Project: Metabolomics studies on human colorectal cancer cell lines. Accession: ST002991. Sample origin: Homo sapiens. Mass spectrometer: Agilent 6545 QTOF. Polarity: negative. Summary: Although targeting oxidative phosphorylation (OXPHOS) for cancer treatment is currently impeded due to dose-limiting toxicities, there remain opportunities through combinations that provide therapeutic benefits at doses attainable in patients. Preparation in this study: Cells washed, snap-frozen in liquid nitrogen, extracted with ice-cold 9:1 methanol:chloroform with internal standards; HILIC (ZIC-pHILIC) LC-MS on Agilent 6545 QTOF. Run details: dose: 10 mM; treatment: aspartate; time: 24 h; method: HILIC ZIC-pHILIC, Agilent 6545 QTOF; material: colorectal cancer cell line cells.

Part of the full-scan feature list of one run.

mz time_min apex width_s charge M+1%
293.197 11.85 2.0e3 12 - -
213.013 11.86 8.2e3 21 - -
155.024 11.86 6.1e3 26 - -
409.945 11.86 2.5e3 22 - -
257.098 11.86 2.3e3 20 - -
215.064 11.86 2.0e3 21 - -
213.030 11.87 4.3e3 22 - -
267.160 11.87 2.7e3 75 - -
325.204 11.88 2.3e3 7 - -
326.051 11.88 2.1e3 8 - -
149.045 11.88 2.0e3 20 - -
176.056 11.88 1.9e3 18 - -
279.079 11.90 8.7e3 20 - -
444.996 11.90 3.4e3 9 - -
488.962 11.90 2.5e3 195 - -
594.988 11.90 1.9e3 8 - -
281.132 11.91 3.9e3 20 - -
1049.036 11.91 3.4e3 26 - -
150.032 11.92 4.9e3 26 - -
247.450 11.92 2.5e3 5 - -
280.063 11.93 2.9e3 16 - -
255.981 11.93 2.5e3 26 - -
120.053 11.94 5.5e3 44 - -
257.078 11.94 3.6e3 17 - -
342.025 11.94 2.8e3 13 - -
303.999 11.95 2.9e3 22 - -
224.023 11.96 2.5e3 30 - -
560.900 11.98 6.0e3 11 - -
326.032 11.98 3.8e3 36 - -
416.112 11.99 3.5e3 32 - -
303.022 11.99 2.2e3 19 - -
380.999 11.99 2.0e3 45 - -
189.036 12.01 3.2e3 24 - -
190.031 12.02 6.2e3 589 1 22
293.178 12.02 3.0e3 5 - -
380.976 12.03 3.8e3 372 - -
379.976 12.03 2.7e3 19 - -
435.105 12.04 5.7e3 7 - -
257.935 12.05 2.2e3 22 - -
131.024 12.09 5.3e3 23 - -
139.015 12.09 2.0e3 55 - -
311.188 12.11 2.4e3 23 - -
191.017 12.11 2.4e3 18 - -
174.955 12.11 2.3e3 8 - -
235.973 12.13 2.1e3 3 - -
138.001 12.14 3.0e3 112 - -
98.956 12.16 2.3e3 68 - -
253.049 12.17 3.1e3 19 - -
295.002 12.17 2.3e3 34 - -
693.971 12.17 2.1e3 317 - -
189.033 12.18 3.3e3 30 - -
342.025 12.18 2.9e3 20 - -
325.205 12.19 2.4e3 34 - -
188.093 12.21 2.6e3 36 - -
352.097 12.22 7.2e3 14 - -
173.056 12.22 2.4e3 28 - -
326.051 12.22 2.3e3 18 - -
87.009 12.25 3.1e3 26 - -
247.456 12.25 2.6e3 3 - -
139.999 12.25 2.2e3 33 - -
281.002 12.26 4.1e3 76 - -
174.958 12.26 2.7e3 26 - -
494.993 12.27 3.4e3 37 - -
189.047 12.27 2.0e3 5 - -
147.029 12.28 5.7e3 33 - -
562.900 12.28 2.9e3 6 - -
311.188 12.28 2.5e3 25 - -
189.036 12.28 2.3e3 6 - -
560.900 12.29 6.4e3 17 - -
394.998 12.30 4.5e3 10 - -
250.979 12.30 2.3e3 8 - -
154.037 12.31 4.4e3 213 - -
127.948 12.31 2.3e3 35 - -
247.453 12.32 2.6e3 3 - -
304.073 12.32 2.6e3 27 - -
293.196 12.32 2.2e3 61 - -
120.053 12.34 5.3e3 4 - -
435.106 12.34 3.1e3 8 - -
295.003 12.34 2.3e3 5 - -
126.020 12.35 5.0e3 20 - -
304.052 12.36 4.8e3 25 - -
344.999 12.36 4.6e3 111 - -
170.080 12.37 3.6e3 22 - -
444.996 12.37 3.5e3 56 - -
169.098 12.37 3.1e3 47 - -
61.003 12.39 3.1e3 26 - -
178.072 12.40 2.2e3 14 - -
170.097 12.40 1.9e3 24 - -
144.030 12.41 5.8e3 22 - -
283.163 12.41 3.1e3 22 - -
126.033 12.43 3.2e3 21 - -
245.004 12.43 2.6e3 91 - -
144.045 12.45 4.8e3 42 - -
247.166 12.46 2.8e3 17 - -
192.033 12.46 2.2e3 18 - -
60.993 12.48 5.6e3 27 - -
480.970 12.48 2.0e3 109 - -
209.043 12.48 1.9e3 15 - -
603.986 12.49 2.5e3 7 - -
131.091 12.50 9.3e3 23 - -
104.048 12.50 5.8e3 20 - -
394.998 12.50 5.5e3 22 - -
148.065 12.50 3.2e3 10 - -
231.041 12.50 2.4e3 9 - -
173.083 12.53 3.0e3 7 - -
560.900 12.54 6.5e3 7 - -
315.079 12.54 2.2e3 6 - -
299.122 12.54 1.9e3 24 - -
84.057 12.55 6.9e3 24 - -
168.028 12.55 4.6e3 19 - -
293.098 12.55 2.2e3 15 - -
231.022 12.56 4.9e3 24 - -
72.056 12.56 4.7e3 20 - -
397.987 12.56 2.8e3 28 - -
1067.046 12.56 1.9e3 22 - -
173.081 12.57 3.5e3 24 - -
168.044 12.57 2.7e3 19 - -
320.031 12.60 7.7e3 26 - -
208.022 12.60 2.1e3 17 - -
231.041 12.64 2.0e3 6 - -
203.082 12.67 3.0e3 3 - -
301.121 12.70 2.2e3 11 - -
247.459 12.71 2.5e3 4 - -
154.053 12.72 2.2e3 154 - -
257.937 12.72 2.1e3 16 - -
125.005 12.73 6.5e3 20 - -
188.035 12.74 7.0e3 60 - -
79.958 12.74 3.0e3 31 - -
174.971 12.75 2.1e3 7 - -
189.039 12.79 4.6e3 34 - -
174.955 12.79 3.5e3 15 - -
326.032 12.79 3.3e3 53 - -
95.992 12.79 2.8e3 44 - -
120.053 12.80 5.6e3 28 - -
96.991 12.80 2.3e3 4 - -
188.052 12.81 4.0e3 39 - -
331.001 12.81 2.6e3 7 - -
313.951 12.83 2.4e3 18 - -
594.990 12.83 2.1e3 5 - -
319.097 12.84 2.7e3 18 - -
603.989 12.84 2.6e3 3 - -
247.462 12.84 2.6e3 9 - -
233.039 12.85 3.6e3 49 - -
116.928 12.85 2.0e3 83 - -
252.034 12.87 2.8e3 82 - -
100.040 12.87 2.5e3 16 - -
416.111 12.88 3.8e3 18 - -
323.009 12.89 2.8e3 20 - -
319.076 12.90 6.2e3 15 1 19
250.975 12.91 2.0e3 23 - -
494.994 12.92 2.8e3 5 - -
127.090 12.93 9.1e3 21 1 13
233.020 12.93 6.4e3 89 - -
190.998 12.93 1.9e3 139 - -
331.026 12.94 2.7e3 6 - -
128.080 12.94 2.2e3 20 - -
225.083 12.97 2.9e3 21 - -
374.113 12.98 2.2e3 22 - -
225.065 12.99 5.3e3 25 - -
138.018 12.99 2.1e3 26 - -
155.045 13.01 2.5e3 27 - -
560.899 13.02 6.1e3 4 - -
435.106 13.02 4.5e3 25 - -
157.046 13.02 4.0e3 6 - -
139.014 13.06 2.4e3 27 - -
84.009 13.06 2.2e3 50 - -
416.111 13.07 3.3e3 6 - -
331.025 13.08 2.0e3 7 - -
157.043 13.09 5.2e3 18 - -
231.005 13.09 4.2e3 59 - -
352.097 13.12 7.4e3 31 - -
281.002 13.12 3.8e3 24 - -
377.047 13.12 3.1e3 19 - -
265.057 13.12 2.1e3 26 - -
311.188 13.14 2.7e3 39 - -
373.087 13.14 2.5e3 9 - -
313.952 13.15 3.1e3 10 - -
292.892 13.15 2.6e3 20 - -
295.002 13.15 2.1e3 17 - -
444.996 13.16 3.2e3 13 - -
96.989 13.16 2.4e3 12 - -
120.053 13.17 5.7e3 8 - -
235.972 13.17 3.1e3 49 - -
326.052 13.17 2.3e3 7 - -
174.971 13.18 2.8e3 15 - -
113.049 13.18 2.2e3 7 - -
152.030 13.18 2.0e3 19 - -
113.036 13.20 4.0e3 16 - -
544.992 13.21 3.0e3 10 - -
170.997 13.23 6.5e3 143 - -
560.900 13.23 5.8e3 16 - -
164.035 13.23 2.2e3 61 - -
108.020 13.24 2.1e3 31 - -
394.998 13.25 4.3e3 20 - -
189.033 13.26 3.6e3 14 - -
562.901 13.26 2.9e3 6 - -
204.913 13.27 4.0e3 108 - -
188.955 13.27 2.7e3 76 - -
204.930 13.27 1.9e3 27 - -
784.148 13.28 2.9e3 20 - -
138.942 13.32 3.2e3 164 - -
257.935 13.32 2.0e3 36 - -
138.956 13.34 2.0e3 11 - -
174.957 13.35 5.1e3 32 - -
96.979 13.35 4.9e3 81 - -
295.002 13.35 2.1e3 14 - -
360.886 13.35 1.9e3 34 - -
132.923 13.36 5.0e3 282 - -
416.112 13.36 3.2e3 18 - -
156.949 13.36 2.3e3 10 - -
100.934 13.37 2.9e3 141 - -
418.099 13.38 3.4e3 18 - -
81.046 13.38 2.3e3 53 - -
331.001 13.40 2.7e3 4 - -
310.876 13.40 2.0e3 60 - -
156.945 13.41 2.4e3 7 - -
208.934 13.41 2.1e3 44 - -
297.152 13.42 2.8e3 57 - -
132.938 13.43 2.7e3 216 - -
247.450 13.43 2.4e3 6 - -
544.992 13.43 2.3e3 8 - -
188.092 13.43 2.0e3 36 - -
122.968 13.44 7.1e3 215 - -
353.101 13.44 2.4e3 76 - -
166.070 13.45 4.6e3 196 - -
444.995 13.45 3.2e3 11 - -
435.106 13.46 4.0e3 9 - -
115.934 13.46 3.3e3 85 - -
311.189 13.46 2.5e3 14 - -
235.026 13.46 2.2e3 13 - -
112.028 13.47 2.0e3 85 - -
373.083 13.50 2.7e3 52 - -
120.053 13.52 5.1e3 15 - -
96.979 13.53 4.7e3 21 - -
191.017 13.53 2.3e3 51 - -
96.988 13.54 2.8e3 4 - -
189.033 13.56 3.1e3 22 - -
243.062 13.58 2.1e3 23 - -
477.729 13.59 2.0e3 46 - -
194.906 13.59 1.9e3 73 - -
352.098 13.60 8.6e3 12 - -
138.018 13.60 2.3e3 24 - -
174.971 13.61 3.2e3 9 - -
326.052 13.61 2.0e3 9 - -
394.998 13.64 4.6e3 16 - -
156.957 13.64 2.1e3 5 - -
258.940 13.65 3.3e3 110 - -
344.999 13.67 3.9e3 223 - -
280.905 13.67 2.0e3 3 - -
281.003 13.69 3.1e3 3 - -
234.923 13.69 2.5e3 14 - -
138.956 13.69 2.0e3 5 - -
244.906 13.70 2.6e3 94 - -
96.990 13.70 2.4e3 7 - -
311.188 13.70 2.3e3 46 - -
418.098 13.71 3.5e3 16 - -
560.899 13.73 6.7e3 17 - -
120.053 13.73 5.7e3 16 - -
300.041 13.73 3.7e3 22 - -
326.031 13.73 3.6e3 69 - -
156.946 13.73 2.6e3 10 - -
336.897 13.78 3.4e3 78 - -
189.033 13.78 3.1e3 30 - -
189.076 13.78 2.0e3 33 - -
204.930 13.79 2.7e3 78 - -
154.053 13.79 1.9e3 24 - -
313.952 13.80 3.7e3 55 - -
174.971 13.80 3.4e3 5 - -
314.929 13.81 2.0e3 84 - -
380.999 13.81 2.0e3 25 - -
320.895 13.82 2.7e3 166 - -
326.052 13.82 2.4e3 8 - -
228.950 13.83 2.0e3 99 - -
544.994 13.85 2.4e3 11 - -
166.054 13.87 9.1e3 225 - -
394.998 13.87 3.9e3 4 - -
416.112 13.88 3.8e3 30 - -
174.971 13.88 3.7e3 18 - -
156.950 13.88 2.1e3 17 - -
84.009 13.89 1.9e3 28 - -
245.004 13.91 2.4e3 85 - -
149.060 13.97 6.3e3 23 - -
188.939 13.98 7.0e3 108 - -
295.003 13.99 2.1e3 31 - -
255.132 14.02 3.0e3 16 - -
116.929 14.05 2.3e3 44 - -
257.935 14.05 2.2e3 22 - -
188.955 14.06 3.2e3 83 - -
444.997 14.06 3.0e3 6 - -
156.065 14.06 2.6e3 22 - -
120.053 14.07 5.1e3 48 - -
261.145 14.08 2.1e3 13 - -
242.103 14.09 2.6e3 26 - -
290.037 14.11 4.6e3 19 - -
418.099 14.11 3.5e3 29 - -
128.997 14.11 2.0e3 162 - -
603.988 14.12 2.5e3 15 - -
394.998 14.13 4.6e3 11 - -
290.057 14.13 2.2e3 20 - -
373.104 14.15 2.0e3 16 - -
281.003 14.16 3.4e3 59 - -
247.453 14.16 2.4e3 9 - -
212.023 14.17 4.6e3 18 - -
212.041 14.17 2.5e3 20 - -
250.976 14.17 2.0e3 38 - -
177.040 14.20 6.6e3 28 - -
253.117 14.20 2.3e3 10 - -
352.098 14.24 6.7e3 24 - -
174.956 14.24 6.0e3 52 - -
156.945 14.24 2.4e3 3 - -
594.988 14.24 1.9e3 16 - -
298.913 14.25 3.1e3 126 - -
154.044 14.26 3.1e3 6 - -
87.009 14.27 3.5e3 24 - -
177.056 14.27 3.3e3 30 - -
373.083 14.30 3.3e3 68 - -
156.948 14.32 2.3e3 4 - -
96.990 14.33 3.7e3 6 - -
154.050 14.33 3.3e3 11 - -
280.903 14.33 2.5e3 17 - -
326.052 14.33 2.0e3 32 - -
251.120 14.34 3.6e3 19 - -
87.020 14.34 2.1e3 29 - -
239.158 14.35 3.5e3 118 - -
288.020 14.35 2.8e3 20 - -
205.083 14.38 3.0e3 20 - -
189.032 14.39 2.9e3 29 - -
251.101 14.40 7.2e3 17 - -
295.002 14.43 2.0e3 16 - -
560.901 14.44 6.1e3 11 - -
418.097 14.48 3.0e3 5 - -
1007.002 14.48 2.0e3 64 - -
247.457 14.49 2.3e3 9 - -
194.993 14.50 2.4e3 23 - -
288.053 14.51 3.5e3 14 - -
335.995 14.51 2.0e3 9 - -
444.995 14.53 3.1e3 25 - -
247.451 14.53 2.3e3 5 - -
544.993 14.56 2.1e3 9 - -
334.016 14.57 2.2e3 22 - -
316.005 14.57 2.0e3 20 - -
333.995 14.58 3.9e3 23 - -
189.036 14.58 2.4e3 14 - -
137.034 14.59 6.8e3 22 - -
335.992 14.59 2.6e3 18 - -
603.988 14.59 2.4e3 8 - -
191.017 14.59 2.2e3 41 - -
117.019 14.60 5.1e3 20 - -
279.053 14.61 3.2e3 16 - -
317.981 14.61 2.4e3 16 - -
309.015 14.62 6.5e3 22 - -
111.032 14.62 5.1e3 24 - -
75.020 14.62 3.7e3 22 - -
335.012 14.64 6.2e3 20 - -
238.025 14.66 3.8e3 20 - -
137.049 14.66 3.5e3 21 - -
386.995 14.66 3.4e3 22 - -
117.033 14.66 2.7e3 19 - -
238.007 14.67 8.3e3 21 - -
220.007 14.68 2.0e3 17 - -
234.923 14.68 1.9e3 39 - -
75.009 14.69 7.5e3 22 - -
317.002 14.69 5.7e3 22 1 18
394.998 14.69 4.1e3 5 - -
129.019 14.69 3.2e3 38 - -
240.006 14.69 3.2e3 25 - -
315.984 14.69 3.0e3 23 - -
295.083 14.69 2.1e3 18 - -
386.972 14.70 6.1e3 18 1 25
129.034 14.70 2.4e3 20 - -
494.995 14.71 2.9e3 10 - -
242.041 14.73 3.5e3 23 - -
151.061 14.76 3.8e3 22 - -
140.072 14.76 2.5e3 33 - -
388.969 14.76 2.1e3 13 - -
560.901 14.78 5.3e3 7 - -
405.103 14.78 3.1e3 18 - -
308.012 14.79 3.5e3 23 - -
444.996 14.79 3.0e3 20 - -
267.160 14.79 2.3e3 15 - -
247.454 14.79 2.2e3 5 - -
308.032 14.79 1.9e3 25 - -
383.122 14.82 8.3e3 14 1 25
181.085 14.82 7.2e3 22 - -
383.144 14.82 4.2e3 16 - -
435.106 14.82 3.7e3 19 - -
85.029 14.82 2.2e3 30 - -
93.034 14.82 1.9e3 46 - -
151.076 14.83 2.3e3 21 - -
356.033 14.83 2.3e3 20 - -
101.024 14.84 4.4e3 22 - -
418.099 14.85 3.5e3 10 - -
101.037 14.85 1.9e3 23 - -
202.048 14.87 9.0e3 24 - -
416.112 14.87 3.4e3 11 - -
247.460 14.87 2.1e3 5 - -
167.021 14.88 7.3e3 21 - -
202.066 14.88 4.3e3 26 - -
469.944 14.88 3.1e3 425 - -
115.004 14.89 6.0e3 27 - -
